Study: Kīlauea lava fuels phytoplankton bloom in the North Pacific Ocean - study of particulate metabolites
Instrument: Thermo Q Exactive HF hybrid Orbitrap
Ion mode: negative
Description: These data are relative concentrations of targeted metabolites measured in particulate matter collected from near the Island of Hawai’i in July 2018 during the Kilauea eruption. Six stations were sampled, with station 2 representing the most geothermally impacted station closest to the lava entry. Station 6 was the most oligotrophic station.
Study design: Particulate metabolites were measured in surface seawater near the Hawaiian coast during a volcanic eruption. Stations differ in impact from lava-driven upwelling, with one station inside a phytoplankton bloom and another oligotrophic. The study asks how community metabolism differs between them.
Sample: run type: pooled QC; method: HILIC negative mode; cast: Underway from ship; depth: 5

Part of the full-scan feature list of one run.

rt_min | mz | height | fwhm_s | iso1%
6.81 | 60.9668 | 3.5e5 | 12 | -
6.81 | 60.9737 | 1.1e5 | 11 | -
6.81 | 98.0236 | 8.3e4 | 5 | -
6.81 | 137.0347 | 4.8e4 | 8 | -
6.83 | 61.0099 | 1.1e5 | 19 | -
6.84 | 210.0594 | 2.7e5 | 23 | -
6.84 | 124.9904 | 7.6e4 | 4 | -
6.84 | 167.0532 | 6.1e4 | 11 | -
6.86 | 61.1146 | 3.5e5 | 12 | -
6.86 | 60.9736 | 1.3e5 | 33 | -
6.86 | 152.0346 | 9.9e4 | 22 | -
6.86 | 426.8393 | 9.0e4 | 25 | -
6.89 | 60.9668 | 2.7e5 | 19 | -
6.89 | 239.8712 | 6.6e4 | 5 | -
6.89 | 238.1088 | 6.2e4 | 10 | -
6.92 | 140.9855 | 3.4e5 | 19 | -
6.92 | 143.9147 | 6.6e4 | 7 | -
6.93 | 214.0805 | 3.1e5 | 31 | -
6.93 | 92.0494 | 1.2e5 | 27 | -
6.93 | 125.8991 | 1.2e5 | 34 | -
6.93 | 61.0092 | 9.9e4 | 22 | -
6.93 | 250.1452 | 7.2e4 | 13 | -
6.93 | 265.1486 | 6.8e4 | 7 | -
6.95 | 227.7681 | 1.3e5 | 9 | -
6.95 | 233.1546 | 7.5e4 | 13 | -
6.95 | 117.0183 | 7.5e4 | 7 | -
6.95 | 148.1124 | 6.2e4 | 10 | -
6.97 | 283.1305 | 2.3e5 | 22 | -
6.97 | 206.1630 | 8.8e4 | 11 | -
6.98 | 377.1429 | 1.4e5 | 87 | -
6.98 | 152.0014 | 9.1e4 | 8 | -
6.98 | 192.9109 | 7.8e4 | 28 | -
6.98 | 170.0818 | 5.4e4 | 8 | -
7.00 | 101.0233 | 1.1e5 | 42 | -
7.01 | 426.8392 | 1.0e5 | 17 | -
7.01 | 109.0397 | 1.0e5 | 8 | -
7.01 | 366.0360 | 9.7e4 | 39 | -
7.01 | 311.1694 | 6.2e4 | 11 | -
7.03 | 84.0079 | 9.8e4 | 9 | -
7.03 | 112.9846 | 8.4e4 | 41 | -
7.03 | 129.0911 | 8.1e4 | 8 | -
7.04 | 96.9764 | 3.2e5 | 221 | -
7.04 | 103.9979 | 7.8e4 | 6 | -
7.06 | 78.9657 | 1.5e5 | 14 | -
7.06 | 98.0237 | 5.4e4 | 8 | -
7.07 | 265.1486 | 8.3e4 | 15 | -
7.07 | 196.9031 | 6.2e4 | 15 | -
7.09 | 130.0865 | 2.8e5 | 17 | -
7.09 | 310.9028 | 1.1e5 | 10 | -
7.12 | 180.0522 | 1.6e5 | 16 | -
7.12 | 61.0360 | 1.5e5 | 19 | -
7.12 | 235.9538 | 1.2e5 | 19 | -
7.12 | 87.0077 | 7.2e4 | 28 | -
7.12 | 76.9903 | 5.8e4 | 6 | -
7.15 | 292.8920 | 8.8e4 | 17 | -
7.15 | 199.1701 | 7.6e4 | 13 | -
7.15 | 120.0446 | 7.1e4 | 11 | -
7.16 | 74.9926 | 3.3e5 | 44 | -
7.16 | 234.8722 | 1.6e5 | 94 | -
7.16 | 61.0089 | 1.2e5 | 14 | -
7.16 | 473.2836 | 1.0e5 | 53 | -
7.16 | 75.9934 | 8.0e4 | 6 | -
7.16 | 152.0015 | 6.0e4 | 6 | -
7.18 | 60.8695 | 3.2e5 | 5 | -
7.18 | 208.9343 | 8.7e4 | 11 | -
7.18 | 124.9905 | 8.0e4 | 14 | -
7.18 | 150.9373 | 6.8e4 | 7 | -
7.20 | 117.9277 | 2.6e5 | 82 | -
7.21 | 411.0906 | 1.1e5 | 26 | -
7.21 | 250.1453 | 9.8e4 | 15 | -
7.23 | 211.2819 | 6.8e4 | 15 | -
7.24 | 212.8346 | 6.5e4 | 8 | -
7.26 | 129.0911 | 1.1e5 | 9 | -
7.26 | 115.0390 | 6.0e4 | 17 | -
7.27 | 212.9375 | 7.1e4 | 14 | -
7.30 | 118.9259 | 7.4e4 | 13 | -
7.32 | 238.1088 | 7.5e4 | 18 | -
7.32 | 343.0643 | 6.3e4 | 5 | -
7.35 | 96.9590 | 2.3e5 | 55 | -
7.35 | 299.1253 | 1.1e5 | 22 | -
7.35 | 170.0817 | 6.1e4 | 15 | -
7.36 | 60.8695 | 3.0e5 | 11 | -
7.36 | 61.0037 | 1.6e5 | 17 | -
7.36 | 236.8707 | 1.1e5 | 41 | -
7.36 | 233.1546 | 7.4e4 | 15 | -
7.36 | 214.8327 | 6.7e4 | 14 | -
7.38 | 60.9672 | 3.2e5 | 10 | -
7.38 | 107.0353 | 2.8e5 | 7 | -
7.38 | 109.0397 | 2.0e5 | 5 | -
7.38 | 188.0924 | 8.1e4 | 8 | -
7.38 | 152.0346 | 6.6e4 | 8 | -
7.39 | 178.0716 | 2.4e5 | 18 | -
7.39 | 61.0093 | 1.2e5 | 17 | -
7.39 | 161.0449 | 1.1e5 | 15 | -
7.39 | 215.0924 | 5.6e4 | 10 | -
7.39 | 280.2650 | 5.2e4 | 17 | -
7.39 | 134.8939 | 4.0e4 | 9 | -
7.41 | 343.0645 | 9.0e4 | 6 | -
7.42 | 61.0270 | 2.0e5 | 36 | -
7.42 | 256.0863 | 1.4e5 | 52 | -
7.42 | 226.1086 | 6.6e4 | 12 | -
7.46 | 61.0366 | 7.3e4 | 5 | -
7.46 | 242.1037 | 7.0e4 | 7 | -
7.47 | 77.9685 | 1.5e5 | 136 | -
7.47 | 127.8964 | 6.1e4 | 10 | -
7.49 | 159.0768 | 1.8e5 | 9 | -
7.49 | 143.9147 | 1.0e5 | 15 | -
7.50 | 131.0835 | 2.7e5 | 16 | -
7.50 | 135.0291 | 2.2e5 | 33 | -
7.50 | 160.0609 | 1.3e5 | 6 | -
7.52 | 165.0399 | 1.3e5 | 41 | -
7.55 | 61.0028 | 2.8e5 | 5 | -
7.55 | 242.8732 | 1.0e5 | 101 | -
7.56 | 266.0899 | 1.1e5 | 9 | -
7.56 | 211.2817 | 6.9e4 | 14 | -
7.58 | 265.1484 | 1.2e5 | 6 | -
7.58 | 199.1700 | 1.0e5 | 19 | -
7.58 | 101.0233 | 9.4e4 | 27 | -
7.58 | 76.9902 | 7.9e4 | 10 | -
7.61 | 214.0803 | 3.1e5 | 34 | -
7.63 | 158.0076 | 2.4e5 | 23 | -
7.63 | 60.9475 | 2.3e5 | 37 | -
7.63 | 108.9865 | 1.1e5 | 28 | -
7.63 | 338.9101 | 9.4e4 | 6 | -
7.63 | 196.9035 | 7.9e4 | 9 | -
7.64 | 95.9831 | 3.0e5 | 10 | -
7.64 | 298.9571 | 1.9e5 | 22 | -
7.64 | 106.9798 | 1.9e5 | 28 | -
7.64 | 152.0346 | 9.3e4 | 27 | -
7.64 | 426.8391 | 8.5e4 | 14 | -
7.66 | 82.9530 | 1.0e5 | 17 | -
7.67 | 61.0271 | 2.3e5 | 14 | -
7.67 | 72.9919 | 1.6e5 | 27 | -
7.67 | 60.9745 | 1.2e5 | 9 | -
7.69 | 171.1384 | 9.8e4 | 26 | -
7.70 | 60.9567 | 2.5e5 | 39 | -
7.70 | 107.0492 | 1.3e5 | 25 | -
7.70 | 302.0010 | 1.1e5 | 8 | -
7.70 | 211.2819 | 8.4e4 | 34 | -
7.70 | 87.0076 | 7.7e4 | 31 | -
7.70 | 148.0431 | 6.5e4 | 10 | -
7.72 | 128.9929 | 1.7e5 | 12 | -
7.72 | 92.0495 | 1.7e5 | 20 | -
7.72 | 227.7649 | 1.5e5 | 10 | -
7.73 | 236.8707 | 1.3e5 | 28 | -
7.73 | 84.0079 | 9.8e4 | 39 | -
7.77 | 168.0495 | 2.4e5 | 135 | -
7.77 | 61.0089 | 1.3e5 | 20 | -
7.77 | 239.8713 | 1.3e5 | 87 | -
7.77 | 283.6295 | 1.0e5 | 139 | -
7.77 | 148.1124 | 9.2e4 | 31 | -
7.78 | 267.0741 | 3.2e5 | 19 | -
7.78 | 235.9538 | 1.5e5 | 59 | -
7.78 | 272.8837 | 1.3e5 | 44 | -
7.80 | 214.0803 | 3.3e5 | 42 | -
7.80 | 115.0391 | 8.9e4 | 10 | -
7.80 | 338.9099 | 8.9e4 | 8 | -
7.80 | 312.9823 | 8.6e4 | 9 | -
7.81 | 227.2015 | 8.8e4 | 6 | -
7.81 | 161.0450 | 7.7e4 | 7 | -
7.83 | 61.0270 | 2.2e5 | 27 | -
7.83 | 61.0368 | 1.1e5 | 10 | -
7.84 | 151.0618 | 2.8e5 | 26 | -
7.84 | 105.9349 | 2.5e5 | 68 | -
7.84 | 61.0022 | 2.3e5 | 6 | -
7.84 | 60.9571 | 2.2e5 | 6 | -
7.84 | 214.8324 | 6.7e4 | 16 | -
7.86 | 109.0050 | 2.7e5 | 12 | -
7.87 | 60.9665 | 2.8e5 | 29 | -
7.87 | 141.0007 | 2.0e5 | 85 | -
7.87 | 235.1213 | 1.2e5 | 9 | -
7.89 | 348.8700 | 1.3e5 | 37 | -
7.89 | 60.9737 | 1.3e5 | 17 | -
7.90 | 212.8726 | 9.7e4 | 18 | -
7.92 | 107.0352 | 2.6e5 | 11 | -
7.92 | 195.9055 | 2.4e5 | 59 | -
7.92 | 129.0911 | 8.6e4 | 15 | -
7.92 | 143.9148 | 7.3e4 | 10 | -
7.92 | 157.0502 | 6.6e4 | 8 | -
7.94 | 83.0240 | 2.0e5 | 12 | -
7.94 | 136.0395 | 1.1e5 | 12 | -
7.95 | 150.9374 | 1.0e5 | 29 | -
7.95 | 154.0866 | 6.9e4 | 11 | -
7.95 | 311.1692 | 6.3e4 | 4 | -
7.97 | 171.1385 | 7.0e4 | 6 | -
7.98 | 155.0012 | 2.1e5 | 13 | -
7.98 | 338.9101 | 8.8e4 | 25 | -
7.98 | 206.1630 | 7.6e4 | 11 | -
8.00 | 203.0824 | 2.3e5 | 13 | -
8.00 | 98.0236 | 8.9e4 | 8 | -
8.01 | 227.7642 | 1.3e5 | 16 | -
8.01 | 273.8914 | 8.7e4 | 9 | -
8.01 | 107.0492 | 7.9e4 | 12 | -
8.03 | 240.0225 | 9.5e4 | 15 | -
8.04 | 134.9597 | 2.1e5 | 17 | -
8.04 | 206.0465 | 9.3e4 | 24 | -
8.04 | 426.8392 | 7.2e4 | 8 | -
8.06 | 156.9430 | 1.5e5 | 31 | -
8.06 | 84.0079 | 1.2e5 | 51 | -
8.06 | 61.0099 | 1.1e5 | 10 | -
8.06 | 250.1450 | 8.8e4 | 9 | -
8.06 | 159.0660 | 8.1e4 | 8 | -
8.07 | 140.0708 | 1.1e5 | 81 | -
8.07 | 206.1013 | 8.8e4 | 9 | -
8.09 | 140.9647 | 1.0e5 | 25 | -
8.11 | 87.0076 | 7.0e4 | 7 | -
8.11 | 212.8344 | 6.8e4 | 5 | -
8.11 | 292.8919 | 6.5e4 | 19 | -
8.12 | 60.9475 | 1.4e5 | 10 | -
8.12 | 82.9530 | 8.5e4 | 20 | -
8.14 | 83.0239 | 3.0e5 | 4 | -
8.14 | 109.0397 | 3.0e5 | 4 | -
8.14 | 132.0558 | 2.7e5 | 4 | -
8.14 | 143.9149 | 1.8e5 | 4 | -
8.14 | 268.0715 | 1.5e5 | 62 | -
8.14 | 235.1214 | 8.3e4 | 34 | -
8.15 | 60.9570 | 1.8e5 | 18 | -
8.15 | 96.9838 | 9.4e4 | 52 | -
8.15 | 214.8327 | 7.7e4 | 14 | -
8.17 | 180.0522 | 3.5e5 | 13 | -
8.17 | 346.8724 | 1.7e5 | 65 | -
8.17 | 148.9611 | 1.6e5 | 27 | -
8.18 | 146.0451 | 9.1e4 | 16 | -
8.18 | 192.9110 | 8.9e4 | 17 | -
8.18 | 428.8376 | 8.7e4 | 17 | -
8.18 | 377.1426 | 6.1e4 | 11 | -
8.18 | 120.0445 | 4.8e4 | 12 | -
8.20 | 164.0347 | 2.0e5 | 37 | -
8.20 | 238.8702 | 1.9e5 | 73 | -
8.20 | 242.0785 | 1.7e5 | 9 | -
8.20 | 132.8671 | 5.4e4 | 12 | -
8.21 | 102.0550 | 1.4e5 | 48 | -
8.23 | 240.8710 | 2.1e5 | 23 | -
8.23 | 60.9784 | 9.3e4 | 19 | -
8.24 | 173.9570 | 2.8e5 | 44 | -
8.24 | 328.9061 | 1.0e5 | 55 | -
8.24 | 152.0345 | 7.8e4 | 13 | -
8.24 | 242.1037 | 7.3e4 | 15 | -
8.24 | 117.0184 | 6.7e4 | 8 | -
8.26 | 155.9462 | 1.6e5 | 23 | -
8.26 | 256.0863 | 1.4e5 | 28 | -
8.27 | 232.9248 | 1.8e5 | 47 | -
8.27 | 227.2013 | 8.1e4 | 15 | -
8.29 | 60.9671 | 2.9e5 | 5 | -
8.29 | 237.8714 | 1.9e5 | 61 | -
8.29 | 227.7633 | 1.1e5 | 15 | -
8.29 | 115.0391 | 8.7e4 | 22 | -
8.29 | 129.0378 | 7.8e4 | 7 | -
8.29 | 273.8915 | 6.3e4 | 13 | -
8.29 | 135.0350 | 5.7e4 | 8 | -
8.29 | 194.8682 | 5.4e4 | 12 | -
8.30 | 125.8990 | 2.0e5 | 19 | -
8.32 | 174.9542 | 1.8e5 | 30 | -
8.32 | 61.0091 | 9.4e4 | 21 | -
8.33 | 61.0359 | 1.8e5 | 18 | -
8.33 | 411.0909 | 7.1e4 | 7 | -
8.35 | 160.0972 | 3.4e5 | 15 | -
8.35 | 112.9846 | 7.5e4 | 15 | -
8.36 | 101.0233 | 2.0e5 | 18 | -
8.36 | 107.9332 | 1.2e5 | 43 | -
8.36 | 199.1700 | 7.3e4 | 22 | -
8.38 | 103.9979 | 1.1e5 | 80 | -
8.39 | 121.0285 | 2.3e5 | 34 | -
8.39 | 361.1309 | 1.5e5 | 10 | -
8.39 | 562.8748 | 1.4e5 | 14 | -
8.39 | 190.0217 | 1.2e5 | 12 | -
8.39 | 172.0235 | 1.2e5 | 13 | -
8.39 | 205.9993 | 7.4e4 | 11 | -
8.39 | 95.9750 | 6.6e4 | 17 | -
8.41 | 201.1128 | 7.3e4 | 5 | -
8.42 | 133.0147 | 2.7e5 | 12 | -
8.42 | 293.1765 | 1.1e5 | 34 | -
8.42 | 151.0391 | 7.2e4 | 26 | -
8.42 | 148.1125 | 6.6e4 | 4 | -
8.44 | 560.8767 | 3.4e5 | 144 | -
8.44 | 60.9672 | 3.1e5 | 13 | -
8.44 | 140.9647 | 8.2e4 | 19 | -
8.46 | 108.9955 | 1.0e5 | 9 | -
8.46 | 71.0126 | 8.5e4 | 30 | -
8.47 | 61.0270 | 2.0e5 | 52 | -
8.47 | 60.9741 | 1.1e5 | 23 | -
8.47 | 89.0233 | 1.1e5 | 50 | -
8.47 | 243.0627 | 8.3e4 | 6 | -
8.47 | 250.1452 | 8.1e4 | 22 | -
8.47 | 208.9342 | 7.7e4 | 5 | -
8.47 | 118.9259 | 7.0e4 | 26 | -
8.49 | 240.0226 | 9.3e4 | 6 | -
8.50 | 106.9798 | 7.2e4 | 11 | -
8.52 | 150.9374 | 7.8e4 | 13 | -
8.53 | 87.0076 | 7.2e4 | 12 | -
8.55 | 132.9834 | 1.3e5 | 40 | -
8.56 | 214.0804 | 2.8e5 | 60 | -
8.56 | 266.7415 | 1.2e5 | 15 | -
8.56 | 61.0097 | 1.0e5 | 10 | -
8.58 | 92.0495 | 1.2e5 | 42 | -
8.59 | 82.0287 | 1.8e5 | 6 | -
8.61 | 60.9567 | 1.9e5 | 41 | -
8.61 | 304.6807 | 1.6e5 | 46 | -
8.61 | 270.7383 | 7.3e4 | 9 | -
8.61 | 148.1124 | 5.5e4 | 6 | -
8.62 | 60.9743 | 9.2e4 | 4 | -
8.65 | 171.8471 | 3.2e5 | 47 | -
8.65 | 60.9672 | 2.9e5 | 7 | -
8.68 | 370.6480 | 1.9e5 | 5 | -
8.68 | 258.7826 | 1.5e5 | 11 | -
8.68 | 268.7399 | 1.5e5 | 19 | -
8.68 | 260.7808 | 1.1e5 | 10 | -
8.68 | 233.1546 | 8.6e4 | 48 | -
8.71 | 368.6477 | 2.2e5 | 14 | -
8.71 | 61.0359 | 1.8e5 | 32 | -
8.71 | 304.7848 | 1.0e5 | 18 | -
8.71 | 129.0911 | 1.0e5 | 34 | -
8.71 | 116.0707 | 9.0e4 | 15 | -
8.73 | 302.6819 | 1.9e5 | 43 | -
8.73 | 76.9902 | 1.3e5 | 67 | -
8.73 | 384.7106 | 1.1e5 | 7 | -
8.73 | 369.6470 | 9.7e4 | 10 | -
8.74 | 223.8937 | 2.2e5 | 33 | -
8.74 | 298.7863 | 1.0e5 | 8 | -
8.76 | 364.6487 | 2.0e5 | 32 | -
8.76 | 151.0254 | 1.8e5 | 10 | -
8.76 | 356.8590 | 1.1e5 | 6 | -
8.76 | 258.8137 | 1.0e5 | 9 | -
8.76 | 380.6246 | 9.8e4 | 9 | -
8.76 | 300.7856 | 9.2e4 | 21 | -
8.76 | 301.7858 | 8.9e4 | 6 | -
8.76 | 302.7858 | 8.5e4 | 24 | -
8.76 | 380.7115 | 8.3e4 | 10 | -
8.78 | 366.6474 | 2.3e5 | 20 | -
8.78 | 307.6778 | 2.1e5 | 43 | -
8.78 | 367.6483 | 1.6e5 | 12 | -
8.78 | 256.8793 | 1.4e5 | 14 | -
8.78 | 182.8400 | 8.5e4 | 10 | -
8.78 | 72.9920 | 7.8e4 | 7 | -
8.79 | 362.6510 | 1.3e5 | 29 | -
8.79 | 61.0097 | 1.1e5 | 20 | -
8.79 | 202.8204 | 9.6e4 | 16 | -
8.79 | 284.7339 | 9.2e4 | 7 | -
8.81 | 61.0368 | 1.1e5 | 14 | -
8.81 | 198.8249 | 8.0e4 | 10 | -
8.82 | 376.8668 | 1.7e5 | 27 | -
8.82 | 124.1209 | 1.6e5 | 19 | -
8.82 | 175.8710 | 1.3e5 | 19 | -
8.82 | 274.8228 | 1.0e5 | 19 | -
8.84 | 98.0237 | 7.2e4 | 7 | -
8.86 | 292.0051 | 3.2e5 | 33 | -
8.86 | 276.8205 | 1.1e5 | 14 | -
8.86 | 78.9307 | 1.0e5 | 6 | -
8.87 | 176.8491 | 2.0e5 | 28 | -
8.87 | 384.6208 | 1.3e5 | 17 | -
8.87 | 306.6785 | 1.2e5 | 47 | -
8.87 | 89.0233 | 1.0e5 | 6 | -
8.89 | 78.9047 | 1.2e5 | 26 | -
8.89 | 196.0646 | 1.0e5 | 23 | -
8.90 | 227.7596 | 1.6e5 | 52 | -
8.90 | 207.8988 | 6.9e4 | 17 | -
8.92 | 290.0072 | 3.5e5 | 36 | -
8.92 | 80.9022 | 1.4e5 | 22 | -
8.92 | 80.7286 | 1.1e5 | 20 | -
8.93 | 276.7185 | 2.6e5 | 24 | -
8.93 | 198.7987 | 6.9e4 | 13 | -
8.95 | 226.7609 | 3.5e5 | 18 | -
8.95 | 282.7124 | 2.7e5 | 22 | -
8.95 | 61.0043 | 1.8e5 | 36 | -
8.95 | 233.9322 | 1.1e5 | 21 | -
8.96 | 60.8704 | 3.4e5 | 7 | -
8.96 | 177.8690 | 2.4e5 | 19 | -
8.96 | 258.8137 | 9.5e4 | 19 | -
8.96 | 107.0491 | 7.2e4 | 6 | -
8.98 | 374.8690 | 1.7e5 | 22 | -
8.98 | 60.9736 | 1.4e5 | 7 | -
8.98 | 200.8226 | 1.4e5 | 36 | -
8.98 | 380.6245 | 1.3e5 | 6 | -
8.98 | 369.6468 | 8.7e4 | 13 | -
9.00 | 375.6053 | 3.1e5 | 5 | -
9.00 | 60.9475 | 2.0e5 | 35 | -
9.00 | 382.6229 | 1.3e5 | 24 | -
9.00 | 473.8274 | 1.1e5 | 16 | -
9.00 | 320.7297 | 1.0e5 | 31 | -
9.00 | 79.0986 | 9.0e4 | 10 | -
9.00 | 78.7375 | 8.9e4 | 13 | -
9.01 | 332.8599 | 2.9e5 | 48 | -
9.01 | 253.8840 | 1.7e5 | 8 | -
9.01 | 356.8585 | 1.2e5 | 10 | -
9.01 | 61.0368 | 9.3e4 | 7 | -
9.01 | 143.9198 | 8.1e4 | 12 | -
9.03 | 155.0012 | 3.1e5 | 9 | -
9.03 | 330.8620 | 2.6e5 | 35 | -
9.03 | 61.0101 | 1.2e5 | 6 | -
9.03 | 152.0345 | 9.7e4 | 16 | -
9.03 | 202.8203 | 8.5e4 | 13 | -
9.06 | 256.8792 | 1.6e5 | 20 | -
9.06 | 205.9005 | 1.2e5 | 32 | -
9.07 | 179.8670 | 1.3e5 | 18 | -
9.07 | 384.7108 | 1.0e5 | 8 | -
9.07 | 218.8960 | 1.0e5 | 35 | -
9.07 | 160.8484 | 8.8e4 | 13 | -
9.09 | 106.0400 | 2.6e5 | 7 | -
9.09 | 227.7556 | 1.5e5 | 25 | -
9.09 | 151.0253 | 1.2e5 | 11 | -
